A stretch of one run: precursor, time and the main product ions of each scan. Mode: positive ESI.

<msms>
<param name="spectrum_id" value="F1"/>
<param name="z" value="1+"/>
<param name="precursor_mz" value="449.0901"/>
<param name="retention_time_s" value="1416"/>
<masses>83.050 89.059 119.083 163.117 289.856 300.064 350.797 360.126 409.268 430.211</masses>
<heights>596 597 697 561 616 647 1000 572 605 573</heights>
</msms>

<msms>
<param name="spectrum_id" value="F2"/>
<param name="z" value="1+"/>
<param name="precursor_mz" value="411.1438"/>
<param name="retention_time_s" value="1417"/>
<masses>60.081 85.024 95.078 140.027 168.164 265.106 295.184 343.193 344.194 359.778</masses>
<heights>110 110 108 111 134 163 131 1000 237 209</heights>
</msms>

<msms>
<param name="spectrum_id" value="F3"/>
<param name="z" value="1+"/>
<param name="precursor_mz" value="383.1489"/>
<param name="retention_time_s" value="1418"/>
<masses>95.080 117.090 125.016 133.101 203.176 264.856 296.896 301.077 323.180 365.306</masses>
<heights>1000 580 517 533 587 505 765 504 738 658</heights>
</msms>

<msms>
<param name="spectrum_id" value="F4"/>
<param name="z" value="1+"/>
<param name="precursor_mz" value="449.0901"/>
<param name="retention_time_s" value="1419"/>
<masses>134.083 184.067 230.876 249.110 279.858 289.108 351.182 370.153 389.267 408.113</masses>
<heights>584 635 629 1000 582 778 618 574 616 690</heights>
</msms>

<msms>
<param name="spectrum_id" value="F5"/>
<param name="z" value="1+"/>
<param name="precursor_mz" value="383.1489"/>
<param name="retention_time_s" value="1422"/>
<masses>59.047 70.072 84.090 109.096 124.051 139.035 139.078 250.899 273.988 281.104</masses>
<heights>904 955 938 811 836 1000 924 782 804 731</heights>
</msms>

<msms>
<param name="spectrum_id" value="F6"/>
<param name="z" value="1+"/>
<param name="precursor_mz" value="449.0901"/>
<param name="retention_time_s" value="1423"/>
<masses>75.044 85.024 139.104 182.121 240.229 277.202 295.180 315.308 317.026 431.181</masses>
<heights>671 512 1000 556 500 746 536 626 608 610</heights>
</msms>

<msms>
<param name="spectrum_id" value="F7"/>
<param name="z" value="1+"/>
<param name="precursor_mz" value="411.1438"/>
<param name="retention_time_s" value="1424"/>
<masses>137.072 262.866 275.848 281.021 295.190 311.170 337.196 343.193 344.198 371.155</masses>
<heights>196 250 178 164 172 317 148 1000 243 203</heights>
</msms>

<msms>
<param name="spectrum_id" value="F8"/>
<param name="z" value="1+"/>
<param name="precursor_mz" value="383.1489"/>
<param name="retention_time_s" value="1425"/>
<masses>59.051 95.085 112.047 117.090 123.117 158.007 159.116 197.038 281.137 328.133</masses>
<heights>591 795 744 847 1000 622 767 636 744 952</heights>
</msms>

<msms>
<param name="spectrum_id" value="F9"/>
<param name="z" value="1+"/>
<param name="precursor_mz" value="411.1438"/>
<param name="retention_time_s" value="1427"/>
<masses>57.071 83.078 86.100 155.973 283.867 311.165 312.160 320.956 343.190 344.192</masses>
<heights>189 130 230 115 129 110 213 185 1000 307</heights>
</msms>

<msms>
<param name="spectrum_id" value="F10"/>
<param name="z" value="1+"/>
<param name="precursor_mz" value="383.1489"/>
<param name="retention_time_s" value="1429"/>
<masses>59.049 80.058 178.092 181.017 211.087 261.841 280.140 280.230 289.342 341.183</masses>
<heights>830 1000 538 586 462 523 787 693 708 483</heights>
</msms>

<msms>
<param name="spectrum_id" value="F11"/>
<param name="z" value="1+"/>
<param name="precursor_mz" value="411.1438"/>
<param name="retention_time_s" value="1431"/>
<masses>60.081 80.999 86.093 156.138 163.007 261.143 283.260 295.191 343.191 344.202</masses>
<heights>184 166 167 186 164 191 190 224 1000 406</heights>
</msms>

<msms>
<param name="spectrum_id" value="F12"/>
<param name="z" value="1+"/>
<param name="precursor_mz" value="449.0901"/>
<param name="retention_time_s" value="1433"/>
<masses>95.089 131.069 131.104 139.111 292.961 297.153 335.188 343.904 348.845 361.275</masses>
<heights>783 1000 724 794 923 620 613 955 598 683</heights>
</msms>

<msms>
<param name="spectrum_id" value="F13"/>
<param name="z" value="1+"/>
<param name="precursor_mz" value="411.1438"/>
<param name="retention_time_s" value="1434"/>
<masses>81.070 86.094 132.099 182.914 219.207 258.213 261.072 296.303 343.198 344.193</masses>
<heights>203 139 146 101 118 160 94 95 1000 190</heights>
</msms>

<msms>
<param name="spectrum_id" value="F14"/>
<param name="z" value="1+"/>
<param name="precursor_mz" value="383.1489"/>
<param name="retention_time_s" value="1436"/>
<masses>110.975 130.160 150.008 157.101 195.075 219.198 279.202 295.865 309.158 341.062</masses>
<heights>781 761 823 998 967 853 837 761 1000 923</heights>
</msms>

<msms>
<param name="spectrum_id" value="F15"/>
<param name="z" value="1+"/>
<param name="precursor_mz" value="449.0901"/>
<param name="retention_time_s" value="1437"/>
<masses>55.053 110.070 149.081 179.129 243.196 273.817 298.227 361.279 367.733 428.219</masses>
<heights>868 838 794 1000 749 613 920 779 635 658</heights>
</msms>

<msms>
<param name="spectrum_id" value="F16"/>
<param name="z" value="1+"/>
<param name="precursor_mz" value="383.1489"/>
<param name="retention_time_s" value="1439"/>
<masses>57.072 69.068 97.060 107.081 109.099 133.101 214.916 239.199 256.882 323.172</masses>
<heights>852 916 923 891 1000 836 954 868 946 922</heights>
</msms>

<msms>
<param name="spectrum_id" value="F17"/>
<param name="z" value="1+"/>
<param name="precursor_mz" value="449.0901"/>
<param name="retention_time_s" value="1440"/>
<masses>89.062 104.110 243.041 273.826 349.144 349.272 367.324 391.202 402.722 410.753</masses>
<heights>1000 933 661 562 697 754 881 628 653 870</heights>
</msms>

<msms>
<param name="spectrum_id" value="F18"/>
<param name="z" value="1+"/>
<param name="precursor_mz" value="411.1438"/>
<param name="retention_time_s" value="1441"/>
<masses>55.054 120.067 273.097 313.154 343.194 343.268 344.202 351.953 371.152 372.108</masses>
<heights>93 177 120 94 1000 141 278 97 176 113</heights>
</msms>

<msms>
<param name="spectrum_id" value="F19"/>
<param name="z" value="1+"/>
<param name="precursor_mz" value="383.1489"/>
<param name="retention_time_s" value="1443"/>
<masses>81.068 95.080 99.042 109.099 148.083 269.146 277.110 320.180 324.320 327.127</masses>
<heights>679 837 748 1000 759 773 808 699 884 752</heights>
</msms>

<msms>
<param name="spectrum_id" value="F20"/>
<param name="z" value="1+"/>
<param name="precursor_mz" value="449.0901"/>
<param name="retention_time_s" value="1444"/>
<masses>57.068 59.061 71.083 119.081 123.079 180.117 200.022 211.067 377.252 378.195</masses>
<heights>834 1000 706 672 843 715 567 972 795 566</heights>
</msms>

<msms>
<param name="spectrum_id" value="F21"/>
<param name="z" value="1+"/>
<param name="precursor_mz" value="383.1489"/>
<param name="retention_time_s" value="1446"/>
<masses>59.052 85.059 90.046 122.102 123.084 230.944 241.829 245.226 306.133 329.664</masses>
<heights>1000 646 627 653 819 694 606 610 837 723</heights>
</msms>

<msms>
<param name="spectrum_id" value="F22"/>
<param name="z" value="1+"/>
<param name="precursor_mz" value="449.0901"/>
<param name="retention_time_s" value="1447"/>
<masses>101.057 103.950 123.087 131.043 137.140 224.101 330.848 349.160 360.241 367.108</masses>
<heights>477 1000 556 551 708 514 531 802 534 567</heights>
</msms>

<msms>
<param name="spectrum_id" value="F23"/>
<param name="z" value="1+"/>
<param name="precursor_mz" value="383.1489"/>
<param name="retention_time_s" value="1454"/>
<masses>67.051 86.093 153.096 204.002 208.171 253.102 267.071 315.949 331.188 342.011</masses>
<heights>706 793 1000 848 623 581 708 608 693 569</heights>
</msms>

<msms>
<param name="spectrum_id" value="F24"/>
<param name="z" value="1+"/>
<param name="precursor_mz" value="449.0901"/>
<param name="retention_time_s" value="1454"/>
<masses>71.073 89.056 285.883 315.859 315.936 324.039 345.974 351.197 367.087 391.271</masses>
<heights>1000 476 702 556 829 582 551 578 629 694</heights>
</msms>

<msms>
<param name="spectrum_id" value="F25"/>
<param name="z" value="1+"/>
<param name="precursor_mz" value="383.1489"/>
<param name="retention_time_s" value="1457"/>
<masses>59.050 97.066 195.056 254.162 269.135 277.901 280.848 283.870 305.847 341.145</masses>
<heights>495 644 1000 571 547 486 548 914 520 665</heights>
</msms>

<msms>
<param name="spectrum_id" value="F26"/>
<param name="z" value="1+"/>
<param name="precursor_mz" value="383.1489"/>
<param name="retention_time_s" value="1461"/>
<masses>59.050 71.046 86.096 123.113 125.060 129.047 149.137 209.122 225.075 293.797</masses>
<heights>631 785 560 557 612 806 1000 534 662 559</heights>
</msms>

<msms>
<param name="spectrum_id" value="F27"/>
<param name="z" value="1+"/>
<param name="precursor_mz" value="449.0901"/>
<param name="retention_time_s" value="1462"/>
<masses>87.048 104.105 151.153 167.144 212.199 288.192 291.207 344.003 348.798 361.283</masses>
<heights>581 641 500 596 437 525 1000 457 551 694</heights>
</msms>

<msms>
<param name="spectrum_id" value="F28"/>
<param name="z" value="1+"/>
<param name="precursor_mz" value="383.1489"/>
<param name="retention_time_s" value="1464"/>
<masses>59.059 82.077 109.101 123.072 194.915 247.229 267.126 311.297 323.175 341.195</masses>
<heights>1000 809 637 528 666 637 507 549 628 750</heights>
</msms>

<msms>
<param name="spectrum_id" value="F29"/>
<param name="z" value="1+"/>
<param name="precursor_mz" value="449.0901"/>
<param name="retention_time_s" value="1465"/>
<masses>107.083 109.095 131.074 195.138 203.088 233.126 273.853 314.877 395.205 404.274</masses>
<heights>778 682 571 542 487 697 624 488 1000 498</heights>
</msms>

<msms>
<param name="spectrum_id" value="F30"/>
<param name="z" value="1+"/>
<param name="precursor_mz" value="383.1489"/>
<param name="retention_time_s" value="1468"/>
<masses>69.068 109.021 175.088 177.129 221.130 240.877 280.224 295.144 304.891 327.127</masses>
<heights>709 766 935 850 732 786 880 1000 683 850</heights>
</msms>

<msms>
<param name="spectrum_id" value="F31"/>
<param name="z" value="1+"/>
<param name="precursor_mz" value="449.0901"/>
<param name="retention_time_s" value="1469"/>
<masses>59.049 123.079 165.908 209.077 271.922 310.177 341.318 376.042 430.049 431.369</masses>
<heights>1000 920 810 693 665 852 733 905 715 876</heights>
</msms>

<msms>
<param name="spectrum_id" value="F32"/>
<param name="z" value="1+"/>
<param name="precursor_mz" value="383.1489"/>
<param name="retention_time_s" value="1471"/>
<masses>93.069 117.050 137.059 141.122 155.143 194.112 195.102 273.239 306.865 319.256</masses>
<heights>749 1000 912 594 516 799 783 757 521 805</heights>
</msms>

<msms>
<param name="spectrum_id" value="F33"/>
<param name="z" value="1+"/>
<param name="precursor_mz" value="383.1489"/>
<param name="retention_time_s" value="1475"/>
<masses>59.050 67.055 130.156 143.077 152.917 214.916 225.145 282.889 293.844 306.913</masses>
<heights>869 580 673 583 567 522 547 500 502 1000</heights>
</msms>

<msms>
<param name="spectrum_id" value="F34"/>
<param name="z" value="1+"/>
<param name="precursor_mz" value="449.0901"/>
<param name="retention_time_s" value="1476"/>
<masses>57.067 83.082 89.062 125.098 163.073 221.015 223.101 247.881 315.204 408.112</masses>
<heights>468 413 495 570 705 457 414 805 722 1000</heights>
</msms>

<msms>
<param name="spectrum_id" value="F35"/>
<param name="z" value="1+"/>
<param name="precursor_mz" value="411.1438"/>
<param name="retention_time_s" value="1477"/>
<masses>59.057 84.054 86.094 123.077 135.004 209.079 331.111 343.193 344.199 353.147</masses>
<heights>157 179 248 258 203 263 135 1000 234 170</heights>
</msms>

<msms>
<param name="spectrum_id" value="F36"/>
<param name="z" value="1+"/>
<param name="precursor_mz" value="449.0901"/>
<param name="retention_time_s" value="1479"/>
<masses>59.058 117.010 147.015 192.071 209.038 215.117 230.881 333.209 341.283 419.136</masses>
<heights>535 654 641 392 422 440 399 1000 515 387</heights>
</msms>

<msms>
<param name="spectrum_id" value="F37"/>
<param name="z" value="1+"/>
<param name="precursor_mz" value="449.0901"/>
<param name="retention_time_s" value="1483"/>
<masses>89.054 193.123 219.099 298.824 302.196 359.030 370.125 385.114 388.264 431.270</masses>
<heights>658 797 664 689 654 1000 655 832 581 617</heights>
</msms>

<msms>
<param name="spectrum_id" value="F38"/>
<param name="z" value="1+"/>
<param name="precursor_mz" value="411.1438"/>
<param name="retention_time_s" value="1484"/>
<masses>71.083 97.064 253.100 264.891 267.035 295.187 343.190 344.199 352.888 371.160</masses>
<heights>116 97 86 125 98 167 1000 217 85 99</heights>
</msms>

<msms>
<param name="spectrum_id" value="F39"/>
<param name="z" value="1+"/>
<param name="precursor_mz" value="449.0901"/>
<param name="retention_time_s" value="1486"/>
<masses>57.068 106.045 213.000 275.112 284.068 321.188 325.889 341.289 362.807 377.192</masses>
<heights>768 730 616 746 1000 772 591 873 600 543</heights>
</msms>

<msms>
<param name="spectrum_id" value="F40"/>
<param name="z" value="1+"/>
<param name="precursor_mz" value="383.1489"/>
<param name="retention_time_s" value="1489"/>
<masses>113.073 113.091 133.078 144.929 147.107 150.064 160.125 234.038 248.894 320.871</masses>
<heights>835 699 692 636 930 1000 636 627 724 882</heights>
</msms>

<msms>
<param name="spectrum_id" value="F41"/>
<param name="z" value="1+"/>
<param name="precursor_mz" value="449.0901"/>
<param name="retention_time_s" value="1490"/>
<masses>84.076 109.060 155.067 164.155 170.002 211.059 316.869 324.212 341.168 351.161</masses>
<heights>826 896 1000 852 646 598 632 610 576 764</heights>
</msms>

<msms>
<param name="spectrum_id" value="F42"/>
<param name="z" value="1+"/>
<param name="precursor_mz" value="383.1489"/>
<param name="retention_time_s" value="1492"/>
<masses>81.071 83.083 107.050 119.082 239.086 300.860 302.812 324.331 343.195 347.170</masses>
<heights>1000 865 793 621 927 587 578 647 765 569</heights>
</msms>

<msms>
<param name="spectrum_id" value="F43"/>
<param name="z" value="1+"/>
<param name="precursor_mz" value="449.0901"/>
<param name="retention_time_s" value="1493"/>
<masses>57.072 75.042 109.101 129.012 238.046 304.841 319.257 332.866 334.058 385.307</masses>
<heights>695 579 645 968 1000 542 659 668 560 536</heights>
</msms>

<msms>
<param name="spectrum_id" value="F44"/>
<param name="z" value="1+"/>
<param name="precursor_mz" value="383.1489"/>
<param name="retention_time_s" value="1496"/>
<masses>60.060 95.084 113.053 149.133 194.954 275.156 282.896 307.145 321.151 341.078</masses>
<heights>737 1000 813 624 587 521 695 579 473 900</heights>
</msms>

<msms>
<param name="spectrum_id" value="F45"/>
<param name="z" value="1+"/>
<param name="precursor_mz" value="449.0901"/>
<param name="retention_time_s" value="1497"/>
<masses>69.070 73.047 184.063 204.938 320.813 331.019 342.901 352.323 360.150 435.228</masses>
<heights>518 1000 422 543 583 420 460 624 497 450</heights>
</msms>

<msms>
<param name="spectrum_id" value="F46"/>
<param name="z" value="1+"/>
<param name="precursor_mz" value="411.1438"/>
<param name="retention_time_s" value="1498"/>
<masses>71.082 86.096 99.040 176.140 243.186 295.184 312.163 312.871 343.191 345.191</masses>
<heights>168 229 206 191 205 184 178 160 1000 181</heights>
</msms>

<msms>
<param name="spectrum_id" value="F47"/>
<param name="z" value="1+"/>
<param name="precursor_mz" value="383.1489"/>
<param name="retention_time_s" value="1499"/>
<masses>84.079 97.065 97.083 117.084 135.113 143.982 175.066 175.120 211.093 293.795</masses>
<heights>642 772 665 756 661 688 678 796 799 1000</heights>
</msms>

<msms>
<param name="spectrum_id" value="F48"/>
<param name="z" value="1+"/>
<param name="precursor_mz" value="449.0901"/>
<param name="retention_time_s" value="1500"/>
<masses>111.000 178.029 195.172 216.966 284.061 307.138 369.288 371.183 391.264 409.131</masses>
<heights>1000 810 524 710 509 526 461 466 638 555</heights>
</msms>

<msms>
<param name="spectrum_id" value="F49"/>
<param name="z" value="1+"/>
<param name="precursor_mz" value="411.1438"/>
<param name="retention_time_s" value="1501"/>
<masses>125.003 149.138 226.886 311.189 328.062 343.194 344.194 345.194 393.275 394.206</masses>
<heights>207 145 145 259 172 1000 156 210 158 159</heights>
</msms>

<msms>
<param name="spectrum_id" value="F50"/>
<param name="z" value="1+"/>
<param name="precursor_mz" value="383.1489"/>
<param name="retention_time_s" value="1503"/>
<masses>57.086 109.097 139.036 139.076 147.119 159.108 219.131 311.109 325.149 345.316</masses>
<heights>595 1000 624 829 582 593 632 744 678 702</heights>
</msms>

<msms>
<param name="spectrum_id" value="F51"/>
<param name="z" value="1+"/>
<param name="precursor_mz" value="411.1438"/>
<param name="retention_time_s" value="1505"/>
<masses>123.049 127.116 184.069 295.191 329.822 337.194 343.194 344.194 349.118 377.096</masses>
<heights>160 144 151 173 136 140 1000 221 127 142</heights>
</msms>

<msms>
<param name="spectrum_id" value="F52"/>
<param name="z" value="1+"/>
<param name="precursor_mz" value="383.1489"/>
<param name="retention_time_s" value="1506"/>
<masses>71.084 83.087 89.102 100.046 111.109 123.110 147.112 181.081 225.071 367.334</masses>
<heights>918 1000 757 728 747 755 762 762 726 776</heights>
</msms>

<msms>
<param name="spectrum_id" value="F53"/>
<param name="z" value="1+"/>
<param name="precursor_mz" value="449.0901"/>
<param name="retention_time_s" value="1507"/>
<masses>57.068 80.953 89.061 135.112 177.025 267.203 269.993 274.980 349.156 364.920</masses>
<heights>344 446 1000 531 388 423 486 458 512 495</heights>
</msms>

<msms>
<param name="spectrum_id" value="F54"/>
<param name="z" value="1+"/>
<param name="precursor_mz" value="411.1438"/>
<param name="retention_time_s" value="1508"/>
<masses>81.030 113.058 113.973 145.099 155.097 179.176 194.123 343.194 344.193 351.147</masses>
<heights>97 195 123 118 110 99 117 1000 134 101</heights>
</msms>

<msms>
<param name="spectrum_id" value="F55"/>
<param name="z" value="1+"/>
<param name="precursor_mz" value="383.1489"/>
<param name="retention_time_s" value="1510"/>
<masses>57.068 97.092 156.094 171.035 199.167 235.883 254.133 258.896 295.163 327.117</masses>
<heights>999 875 602 770 769 613 689 722 641 1000</heights>
</msms>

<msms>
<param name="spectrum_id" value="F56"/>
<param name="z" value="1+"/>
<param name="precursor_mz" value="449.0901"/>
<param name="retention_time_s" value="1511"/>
<masses>57.073 71.087 89.066 111.073 123.085 273.993 328.228 358.817 361.292 362.919</masses>
<heights>744 785 707 1000 621 811 902 801 659 698</heights>
</msms>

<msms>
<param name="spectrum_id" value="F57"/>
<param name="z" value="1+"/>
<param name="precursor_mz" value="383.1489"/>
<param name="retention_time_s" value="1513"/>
<masses>83.083 109.062 109.097 121.030 121.061 135.078 246.106 281.140 307.218 308.162</masses>
<heights>602 450 455 513 623 816 447 1000 462 481</heights>
</msms>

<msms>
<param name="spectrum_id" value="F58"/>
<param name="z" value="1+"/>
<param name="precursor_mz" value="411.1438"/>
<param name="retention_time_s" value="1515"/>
<masses>71.089 83.081 86.100 154.996 293.067 318.258 343.191 344.192 352.122 371.231</masses>
<heights>192 178 498 172 231 188 1000 458 170 306</heights>
</msms>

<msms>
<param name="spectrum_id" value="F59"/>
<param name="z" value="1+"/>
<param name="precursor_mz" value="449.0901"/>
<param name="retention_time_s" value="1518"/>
<masses>85.064 89.055 104.102 124.085 126.132 136.047 208.097 235.132 315.805 446.037</masses>
<heights>963 667 587 1000 644 619 616 550 600 597</heights>
</msms>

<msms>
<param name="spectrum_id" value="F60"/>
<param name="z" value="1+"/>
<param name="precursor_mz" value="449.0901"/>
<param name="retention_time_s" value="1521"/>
<masses>57.068 90.093 155.067 191.127 235.081 243.018 279.222 412.099 415.354 431.279</masses>
<heights>1000 704 928 758 715 655 714 941 709 925</heights>
</msms>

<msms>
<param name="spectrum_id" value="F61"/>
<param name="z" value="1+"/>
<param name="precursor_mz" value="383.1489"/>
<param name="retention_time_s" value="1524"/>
<masses>57.032 59.050 111.082 127.042 131.157 247.925 268.117 324.306 338.030 343.188</masses>
<heights>701 741 610 608 731 623 808 1000 646 668</heights>
</msms>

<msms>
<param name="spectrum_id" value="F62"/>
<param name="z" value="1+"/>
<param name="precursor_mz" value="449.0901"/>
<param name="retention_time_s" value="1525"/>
<masses>80.953 84.048 155.009 265.078 287.183 305.171 353.951 372.220 413.322 432.030</masses>
<heights>916 727 758 765 718 1000 632 698 811 702</heights>
</msms>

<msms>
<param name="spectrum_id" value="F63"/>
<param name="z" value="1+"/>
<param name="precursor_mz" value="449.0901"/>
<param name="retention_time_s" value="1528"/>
<masses>86.095 89.065 140.065 144.097 181.049 230.017 300.915 354.911 369.291 380.211</masses>
<heights>572 715 620 588 872 571 1000 608 671 616</heights>
</msms>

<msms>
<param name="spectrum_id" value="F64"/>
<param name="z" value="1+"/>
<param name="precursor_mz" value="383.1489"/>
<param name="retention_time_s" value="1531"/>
<masses>59.053 83.086 100.114 135.111 179.099 215.108 225.115 282.835 314.051 324.837</masses>
<heights>749 1000 728 559 636 632 658 832 717 583</heights>
</msms>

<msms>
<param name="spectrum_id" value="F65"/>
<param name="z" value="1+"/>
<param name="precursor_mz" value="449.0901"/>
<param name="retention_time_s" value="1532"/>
<masses>80.053 108.092 131.094 315.299 318.250 336.955 367.098 391.224 407.934 431.830</masses>
<heights>807 665 733 885 831 922 1000 882 910 725</heights>
</msms>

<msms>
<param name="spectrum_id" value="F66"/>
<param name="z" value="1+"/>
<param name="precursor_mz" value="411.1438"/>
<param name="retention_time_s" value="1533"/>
<masses>85.097 86.099 161.093 163.046 187.091 295.181 299.033 311.169 343.193 345.181</masses>
<heights>116 153 119 116 162 155 119 239 1000 159</heights>
</msms>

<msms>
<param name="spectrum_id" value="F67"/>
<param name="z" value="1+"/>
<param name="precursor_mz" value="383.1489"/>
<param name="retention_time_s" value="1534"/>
<masses>81.073 117.094 118.090 120.039 179.067 201.152 219.178 246.889 340.229 366.176</masses>
<heights>439 675 464 504 555 490 423 1000 566 727</heights>
</msms>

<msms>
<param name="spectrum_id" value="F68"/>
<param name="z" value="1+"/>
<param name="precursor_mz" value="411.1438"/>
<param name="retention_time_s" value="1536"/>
<masses>59.059 86.096 111.113 125.050 293.079 328.200 331.229 343.195 344.197 345.190</masses>
<heights>592 323 233 165 202 268 205 1000 435 172</heights>
</msms>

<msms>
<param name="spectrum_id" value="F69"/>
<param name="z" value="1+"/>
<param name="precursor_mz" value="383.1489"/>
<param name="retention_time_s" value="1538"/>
<masses>71.047 97.067 154.928 161.064 175.108 191.010 249.140 266.858 267.113 300.863</masses>
<heights>572 737 826 483 735 592 646 658 1000 431</heights>
</msms>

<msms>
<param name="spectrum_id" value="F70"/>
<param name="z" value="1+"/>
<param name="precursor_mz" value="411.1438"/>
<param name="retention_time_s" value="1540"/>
<masses>59.045 71.010 163.013 171.112 232.170 239.082 311.166 343.193 344.196 371.160</masses>
<heights>132 124 125 143 113 151 133 1000 499 137</heights>
</msms>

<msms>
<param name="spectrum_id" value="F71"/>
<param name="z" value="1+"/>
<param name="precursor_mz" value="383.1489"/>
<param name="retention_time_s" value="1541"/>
<masses>55.052 57.072 95.090 97.063 128.077 205.187 211.090 233.827 322.183 327.128</masses>
<heights>581 716 584 685 629 1000 629 766 541 546</heights>
</msms>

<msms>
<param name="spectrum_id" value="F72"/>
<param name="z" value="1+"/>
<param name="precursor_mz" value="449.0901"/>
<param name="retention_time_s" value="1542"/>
<masses>67.062 83.048 90.977 109.064 235.135 311.848 374.790 381.681 393.966 408.126</masses>
<heights>795 592 635 562 663 491 912 1000 663 459</heights>
</msms>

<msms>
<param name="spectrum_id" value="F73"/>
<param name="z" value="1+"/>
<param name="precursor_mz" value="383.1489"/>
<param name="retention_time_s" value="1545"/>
<masses>59.057 109.104 115.074 121.045 164.096 266.966 271.203 325.232 325.271 341.152</masses>
<heights>839 521 942 765 679 762 520 1000 680 673</heights>
</msms>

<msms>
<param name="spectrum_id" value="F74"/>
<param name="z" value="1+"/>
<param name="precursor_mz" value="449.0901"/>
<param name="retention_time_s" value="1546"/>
<masses>95.081 117.068 123.093 124.950 155.997 184.072 349.218 388.266 407.117 434.164</masses>
<heights>605 560 583 1000 608 820 940 615 541 560</heights>
</msms>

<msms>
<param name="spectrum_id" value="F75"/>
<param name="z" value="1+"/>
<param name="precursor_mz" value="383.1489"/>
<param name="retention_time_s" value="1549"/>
<masses>86.906 141.087 235.116 239.963 261.840 264.264 267.110 295.206 323.182 349.304</masses>
<heights>543 907 687 632 563 902 809 1000 649 848</heights>
</msms>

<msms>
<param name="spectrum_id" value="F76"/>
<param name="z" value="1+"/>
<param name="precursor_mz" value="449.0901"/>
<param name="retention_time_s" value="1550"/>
<masses>113.053 184.079 189.051 194.860 306.119 319.211 321.170 335.040 348.131 407.189</masses>
<heights>875 901 759 831 658 1000 681 662 736 965</heights>
</msms>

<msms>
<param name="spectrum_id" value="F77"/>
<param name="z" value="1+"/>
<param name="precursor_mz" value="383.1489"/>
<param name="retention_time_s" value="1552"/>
<masses>81.069 83.088 95.087 107.089 111.047 112.988 147.113 156.963 185.137 306.881</masses>
<heights>406 599 1000 553 437 753 366 365 386 428</heights>
</msms>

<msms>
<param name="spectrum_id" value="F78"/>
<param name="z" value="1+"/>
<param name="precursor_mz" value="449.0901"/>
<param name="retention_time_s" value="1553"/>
<masses>57.031 83.053 177.052 269.273 284.243 362.975 372.162 390.248 391.319 395.239</masses>
<heights>1000 814 649 460 465 524 576 482 733 561</heights>
</msms>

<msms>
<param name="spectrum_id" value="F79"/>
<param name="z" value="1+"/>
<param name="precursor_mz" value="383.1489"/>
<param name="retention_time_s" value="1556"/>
<masses>81.073 107.086 109.105 140.061 146.137 165.080 167.056 180.968 243.987 322.026</masses>
<heights>427 1000 640 756 506 537 431 534 433 618</heights>
</msms>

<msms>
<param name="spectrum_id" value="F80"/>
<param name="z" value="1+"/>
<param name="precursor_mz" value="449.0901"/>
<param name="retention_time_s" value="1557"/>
<masses>55.049 57.070 95.089 131.087 196.117 276.171 284.874 391.154 391.209 417.187</masses>
<heights>934 1000 890 709 564 550 575 713 554 684</heights>
</msms>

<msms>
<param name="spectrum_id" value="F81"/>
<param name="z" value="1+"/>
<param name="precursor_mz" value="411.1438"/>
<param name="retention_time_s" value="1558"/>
<masses>86.096 123.110 189.144 234.030 244.196 311.160 343.194 344.197 344.261 345.204</masses>
<heights>590 212 140 188 157 245 1000 667 147 151</heights>
</msms>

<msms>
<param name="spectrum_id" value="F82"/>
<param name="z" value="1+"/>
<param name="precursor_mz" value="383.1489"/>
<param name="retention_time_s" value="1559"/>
<masses>59.061 121.058 121.106 154.101 167.072 215.054 255.076 295.193 307.917 309.121</masses>
<heights>1000 442 444 525 669 445 451 478 385 448</heights>
</msms>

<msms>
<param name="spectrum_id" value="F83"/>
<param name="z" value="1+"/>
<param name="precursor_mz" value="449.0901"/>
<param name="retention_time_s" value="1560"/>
<masses>60.060 83.051 123.045 124.077 173.043 202.929 279.033 342.014 370.898 391.238</masses>
<heights>589 572 582 877 778 579 637 654 1000 728</heights>
</msms>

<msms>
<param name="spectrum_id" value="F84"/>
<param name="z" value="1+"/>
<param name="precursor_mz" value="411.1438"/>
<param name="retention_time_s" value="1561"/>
<masses>83.084 86.099 153.086 181.031 184.072 240.852 254.816 343.193 344.195 411.143</masses>
<heights>165 228 256 249 174 192 129 1000 431 128</heights>
</msms>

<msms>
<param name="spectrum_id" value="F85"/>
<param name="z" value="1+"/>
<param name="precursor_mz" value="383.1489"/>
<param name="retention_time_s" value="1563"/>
<masses>59.057 60.060 103.015 117.084 123.111 144.994 193.155 205.961 217.182 321.844</masses>
<heights>862 661 643 1000 628 561 701 573 705 773</heights>
</msms>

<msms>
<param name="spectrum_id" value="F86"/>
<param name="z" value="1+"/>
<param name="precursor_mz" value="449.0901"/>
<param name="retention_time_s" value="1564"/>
<masses>117.013 135.116 205.120 217.185 223.064 341.073 373.258 382.299 395.284 431.170</masses>
<heights>530 817 512 653 846 1000 519 582 530 513</heights>
</msms>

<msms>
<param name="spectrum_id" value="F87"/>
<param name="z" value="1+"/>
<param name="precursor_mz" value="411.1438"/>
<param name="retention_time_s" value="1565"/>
<masses>69.066 81.069 86.095 100.041 152.106 221.102 295.199 328.217 343.194 344.202</masses>
<heights>172 139 127 120 123 148 139 152 1000 186</heights>
</msms>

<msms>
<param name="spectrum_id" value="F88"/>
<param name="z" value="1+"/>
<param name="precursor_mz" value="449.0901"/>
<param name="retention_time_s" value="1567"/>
<masses>57.069 134.084 151.104 165.085 185.021 261.246 359.802 389.339 415.332 431.233</masses>
<heights>612 757 1000 562 657 759 768 736 718 792</heights>
</msms>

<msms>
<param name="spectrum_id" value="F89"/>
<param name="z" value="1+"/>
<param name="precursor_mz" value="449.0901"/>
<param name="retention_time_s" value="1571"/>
<masses>88.049 139.047 165.087 180.915 230.890 243.076 330.195 333.119 342.024 349.192</masses>
<heights>516 592 809 514 731 488 805 484 1000 570</heights>
</msms>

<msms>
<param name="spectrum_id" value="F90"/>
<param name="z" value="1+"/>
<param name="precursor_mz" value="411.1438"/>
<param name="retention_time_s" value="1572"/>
<masses>71.082 85.104 95.084 121.098 181.100 242.888 310.164 343.195 344.200 350.841</masses>
<heights>163 220 190 264 191 164 263 1000 228 173</heights>
</msms>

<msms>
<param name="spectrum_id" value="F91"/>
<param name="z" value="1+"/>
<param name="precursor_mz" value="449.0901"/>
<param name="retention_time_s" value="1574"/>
<masses>55.055 102.093 113.092 117.066 123.080 138.089 167.068 269.112 403.332 431.157</masses>
<heights>423 1000 414 559 464 438 672 471 440 422</heights>
</msms>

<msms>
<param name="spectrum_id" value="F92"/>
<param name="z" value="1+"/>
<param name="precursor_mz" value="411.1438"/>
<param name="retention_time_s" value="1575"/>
<masses>86.093 95.081 109.099 226.081 265.049 311.163 337.149 343.192 344.197 348.875</masses>
<heights>170 158 155 140 140 162 150 1000 193 223</heights>
</msms>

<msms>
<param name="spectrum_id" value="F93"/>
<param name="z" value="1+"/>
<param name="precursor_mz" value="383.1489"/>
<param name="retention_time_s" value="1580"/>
<masses>59.056 75.041 83.087 206.039 233.832 245.178 252.809 307.150 312.030 336.102</masses>
<heights>1000 720 565 691 499 579 511 525 523 685</heights>
</msms>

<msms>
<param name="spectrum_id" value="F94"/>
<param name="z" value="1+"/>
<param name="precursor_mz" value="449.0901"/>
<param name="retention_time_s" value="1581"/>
<masses>57.071 139.003 155.099 157.889 275.136 314.963 315.785 362.168 409.301 418.705</masses>
<heights>510 627 1000 914 821 542 474 731 794 546</heights>
</msms>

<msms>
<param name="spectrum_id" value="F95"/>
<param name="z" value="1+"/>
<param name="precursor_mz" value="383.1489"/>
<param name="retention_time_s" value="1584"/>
<masses>61.015 109.099 125.020 149.131 161.127 175.100 217.152 267.106 279.836 323.851</masses>
<heights>678 1000 954 673 854 860 846 840 903 747</heights>
</msms>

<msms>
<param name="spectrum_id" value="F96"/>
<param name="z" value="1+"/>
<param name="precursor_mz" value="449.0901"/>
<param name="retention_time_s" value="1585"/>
<masses>123.077 131.070 182.953 209.108 221.122 227.142 230.887 239.036 345.818 431.248</masses>
<heights>879 928 597 539 715 671 723 1000 580 555</heights>
</msms>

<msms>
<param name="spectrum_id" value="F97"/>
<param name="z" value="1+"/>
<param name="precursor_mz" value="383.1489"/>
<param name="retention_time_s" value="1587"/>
<masses>57.073 59.052 84.909 112.051 121.063 125.091 139.029 208.842 295.161 302.850</masses>
<heights>531 712 525 520 591 620 575 709 811 1000</heights>
</msms>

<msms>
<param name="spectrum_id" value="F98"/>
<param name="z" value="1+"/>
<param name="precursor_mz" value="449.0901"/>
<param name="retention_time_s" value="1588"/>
<masses>57.065 97.002 111.080 151.073 199.050 221.127 249.112 288.124 332.002 391.178</masses>
<heights>1000 479 573 552 471 940 766 442 509 440</heights>
</msms>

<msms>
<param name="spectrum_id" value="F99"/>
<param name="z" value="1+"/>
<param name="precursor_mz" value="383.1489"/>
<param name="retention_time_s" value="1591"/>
<masses>59.050 119.049 123.111 184.062 185.068 211.087 239.144 263.045 289.258 325.194</masses>
<heights>836 597 637 805 781 846 655 1000 949 642</heights>
</msms>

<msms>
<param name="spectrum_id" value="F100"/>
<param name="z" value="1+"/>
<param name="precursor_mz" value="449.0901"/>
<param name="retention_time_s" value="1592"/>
<masses>95.080 123.079 194.936 259.134 306.178 331.198 333.044 341.308 370.961 432.287</masses>
<heights>647 1000 800 662 812 594 704 604 808 651</heights>
</msms>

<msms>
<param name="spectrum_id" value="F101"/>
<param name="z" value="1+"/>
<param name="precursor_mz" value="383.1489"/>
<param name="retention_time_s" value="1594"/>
<masses>59.053 85.025 94.996 97.061 109.107 135.073 173.091 194.008 242.863 294.855</masses>
<heights>561 1000 641 735 557 550 593 582 526 848</heights>
</msms>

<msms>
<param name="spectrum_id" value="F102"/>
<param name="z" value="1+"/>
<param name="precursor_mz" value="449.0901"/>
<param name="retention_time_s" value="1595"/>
<masses>83.083 87.085 99.044 133.099 137.020 147.063 210.029 251.112 274.864 322.880</masses>
<heights>744 568 651 830 1000 642 574 706 650 519</heights>
</msms>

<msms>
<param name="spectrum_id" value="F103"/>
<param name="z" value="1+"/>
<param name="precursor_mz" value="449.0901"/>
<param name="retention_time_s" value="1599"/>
<masses>57.068 60.075 133.081 143.115 147.063 165.081 286.047 291.097 349.223 367.756</masses>
<heights>363 385 492 415 516 523 1000 439 645 386</heights>
</msms>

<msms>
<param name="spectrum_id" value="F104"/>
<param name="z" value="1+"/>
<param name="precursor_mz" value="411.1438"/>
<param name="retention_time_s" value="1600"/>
<masses>83.083 85.066 85.102 86.094 119.085 124.075 264.077 329.164 343.195 344.193</masses>
<heights>318 253 210 440 169 187 193 294 1000 314</heights>
</msms>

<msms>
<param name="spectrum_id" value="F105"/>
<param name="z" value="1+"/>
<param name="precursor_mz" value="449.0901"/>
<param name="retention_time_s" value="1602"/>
<masses>86.099 150.050 165.030 243.876 265.128 276.799 334.138 347.065 349.124 389.206</masses>
<heights>991 1000 448 648 555 507 672 432 520 637</heights>
</msms>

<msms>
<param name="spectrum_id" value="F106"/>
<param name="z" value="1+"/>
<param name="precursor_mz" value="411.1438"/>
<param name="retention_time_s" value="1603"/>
<masses>61.029 67.053 125.000 166.055 193.046 253.037 293.179 311.105 343.191 344.199</masses>
<heights>176 220 138 143 180 166 138 143 1000 424</heights>
</msms>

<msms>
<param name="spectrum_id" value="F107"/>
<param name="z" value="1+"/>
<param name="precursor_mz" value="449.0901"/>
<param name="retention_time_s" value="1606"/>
<masses>123.054 178.089 185.077 239.096 276.863 291.034 314.950 319.282 391.245 433.049</masses>
<heights>566 714 1000 684 679 777 493 560 559 516</heights>
</msms>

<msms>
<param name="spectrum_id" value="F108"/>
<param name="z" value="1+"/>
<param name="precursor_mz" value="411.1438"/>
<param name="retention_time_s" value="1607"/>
<masses>86.096 141.078 184.064 298.842 309.087 311.165 343.191 343.259 344.211 393.223</masses>
<heights>236 347 123 136 147 335 1000 143 240 160</heights>
</msms>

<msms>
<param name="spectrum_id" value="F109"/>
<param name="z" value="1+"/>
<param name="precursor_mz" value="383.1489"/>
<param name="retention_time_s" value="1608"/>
<masses>59.055 109.096 121.100 131.047 135.111 201.023 265.163 267.136 330.958 365.323</masses>
<heights>748 627 1000 663 805 656 666 641 664 708</heights>
</msms>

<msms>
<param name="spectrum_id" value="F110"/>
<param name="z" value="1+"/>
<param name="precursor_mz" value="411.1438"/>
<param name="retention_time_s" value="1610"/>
<masses>82.072 86.094 87.099 113.060 139.108 163.010 221.119 343.192 344.208 353.179</masses>
<heights>94 186 130 104 120 153 92 1000 125 121</heights>
</msms>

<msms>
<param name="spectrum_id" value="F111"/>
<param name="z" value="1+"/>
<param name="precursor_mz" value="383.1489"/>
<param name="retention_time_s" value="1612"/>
<masses>57.069 59.056 81.076 109.101 123.112 130.158 183.170 220.867 324.140 324.318</masses>
<heights>536 1000 657 642 723 924 718 628 727 547</heights>
</msms>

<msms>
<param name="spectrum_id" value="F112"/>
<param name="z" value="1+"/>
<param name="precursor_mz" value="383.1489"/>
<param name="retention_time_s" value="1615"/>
<masses>57.074 108.019 139.119 164.152 235.125 251.854 280.887 296.201 300.883 350.850</masses>
<heights>740 513 554 548 624 1000 595 524 508 500</heights>
</msms>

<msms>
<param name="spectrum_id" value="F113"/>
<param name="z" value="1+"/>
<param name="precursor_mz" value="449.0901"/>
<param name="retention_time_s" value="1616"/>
<masses>163.012 214.210 249.134 349.148 351.144 388.128 403.282 407.254 431.372 431.766</masses>
<heights>712 607 535 524 648 1000 650 566 588 505</heights>
</msms>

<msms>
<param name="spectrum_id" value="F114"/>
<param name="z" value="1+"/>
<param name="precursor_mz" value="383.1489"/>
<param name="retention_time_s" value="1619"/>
<masses>57.071 58.074 59.046 81.068 95.083 97.064 109.066 109.101 121.100 267.113</masses>
<heights>756 845 1000 614 630 651 664 691 668 968</heights>
</msms>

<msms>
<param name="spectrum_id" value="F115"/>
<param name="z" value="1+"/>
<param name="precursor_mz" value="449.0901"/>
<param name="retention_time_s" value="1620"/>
<masses>70.062 154.011 179.106 253.137 257.956 332.927 355.802 372.088 374.318 410.815</masses>
<heights>617 547 533 544 960 783 788 1000 580 534</heights>
</msms>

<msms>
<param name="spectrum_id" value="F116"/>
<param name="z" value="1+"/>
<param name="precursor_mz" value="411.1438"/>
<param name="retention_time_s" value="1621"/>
<masses>71.045 83.084 86.093 125.135 130.061 163.011 234.927 343.190 344.189 411.146</masses>
<heights>248 353 239 145 149 194 128 1000 162 141</heights>
</msms>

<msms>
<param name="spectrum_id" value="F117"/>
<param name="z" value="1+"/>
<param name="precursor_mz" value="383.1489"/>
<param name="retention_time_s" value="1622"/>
<masses>59.050 83.084 109.062 115.089 123.080 162.074 169.078 197.067 254.858 331.182</masses>
<heights>700 1000 614 640 660 824 700 624 723 724</heights>
</msms>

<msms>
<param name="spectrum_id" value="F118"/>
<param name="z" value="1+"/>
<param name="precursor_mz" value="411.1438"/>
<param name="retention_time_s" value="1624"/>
<masses>57.067 95.045 175.110 293.105 307.118 311.165 343.192 344.194 356.290 371.168</masses>
<heights>314 219 147 206 147 182 1000 329 156 158</heights>
</msms>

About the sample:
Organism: Homo sapiens
Acquired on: 6520 Quadrupole Time-of-Flight LC/MS
Study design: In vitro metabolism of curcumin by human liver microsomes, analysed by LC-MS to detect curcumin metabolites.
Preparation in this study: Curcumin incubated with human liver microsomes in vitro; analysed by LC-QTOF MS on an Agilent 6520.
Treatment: curcumin
Material: human liver microsomes
Setting: in vitro incubation
Study: curcumin metabolite by human liver microsomes in vitro
